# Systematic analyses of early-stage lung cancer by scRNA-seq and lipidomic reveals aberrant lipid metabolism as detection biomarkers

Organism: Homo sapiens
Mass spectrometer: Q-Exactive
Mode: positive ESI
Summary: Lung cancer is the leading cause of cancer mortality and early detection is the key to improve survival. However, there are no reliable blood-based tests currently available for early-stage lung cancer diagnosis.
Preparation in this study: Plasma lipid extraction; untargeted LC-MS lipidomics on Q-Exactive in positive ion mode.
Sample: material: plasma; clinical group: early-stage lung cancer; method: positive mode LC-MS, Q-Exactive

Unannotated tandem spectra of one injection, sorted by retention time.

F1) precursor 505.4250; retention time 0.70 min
strong (>30%): 59.061 505.424
weak (<5%): 91.929 102.128

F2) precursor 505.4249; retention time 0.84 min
strong (>30%): 59.061 505.424
weak (<5%): 91.930 102.128 145.893 150.131 274.072

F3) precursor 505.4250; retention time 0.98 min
strong (>30%): 59.061 505.422
medium (5-30%): 91.933
weak (<5%): 60.065 102.128 135.891

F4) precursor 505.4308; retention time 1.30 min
strong (>30%): 59.061 505.425
weak (<5%): 91.932 102.128 144.090 144.928 210.004 215.238

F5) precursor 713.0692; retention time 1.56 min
strong (>30%): 177.044 179.041 285.047 287.045 338.051 340.048
medium (5-30%): 71.038 88.064 90.061 91.933 181.038 283.051 336.054 342.046 391.052 393.050 446.054
weak (<5%): 69.042 91.928 152.917 190.802 279.323 320.829 363.728

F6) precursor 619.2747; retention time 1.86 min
strong (>30%): 321.132
medium (5-30%): 59.061 322.135
weak (<5%): 88.113

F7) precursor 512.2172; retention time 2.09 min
strong (>30%): 83.050 195.042 495.192
medium (5-30%): 113.000 165.032 181.026 189.032 245.094 439.129 496.196
weak (<5%): 55.022 127.016 196.046 313.121 369.183 440.133

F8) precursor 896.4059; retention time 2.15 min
strong (>30%): 119.086 331.131 433.155 465.181
medium (5-30%): 83.050 91.931 117.011 135.081 175.015 181.027 377.092 387.194 415.212 466.184
weak (<5%): 69.034 107.086 120.089 147.020 165.031 275.068 369.184 388.197 409.119 416.214 434.159 437.198 465.115

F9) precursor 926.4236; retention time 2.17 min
strong (>30%): 91.930 119.086 195.042 439.131 495.192
medium (5-30%): 83.050 135.081 181.026 415.212 496.195
weak (<5%): 107.086 113.000 152.162 165.032 189.032 258.744 509.711 639.376 658.890 665.118

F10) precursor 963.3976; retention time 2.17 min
strong (>30%): 549.200
medium (5-30%): 91.929 127.016 550.202
weak (<5%): 189.032 437.200

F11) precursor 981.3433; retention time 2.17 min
strong (>30%): 487.165 517.174
medium (5-30%): 518.177
weak (<5%): 91.928 91.933 151.883 488.167 517.095 519.192 833.720

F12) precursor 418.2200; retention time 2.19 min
strong (>30%): 119.086 120.089
medium (5-30%): 121.093
weak (<5%): 59.061 91.055 107.086 135.081 136.084 189.032
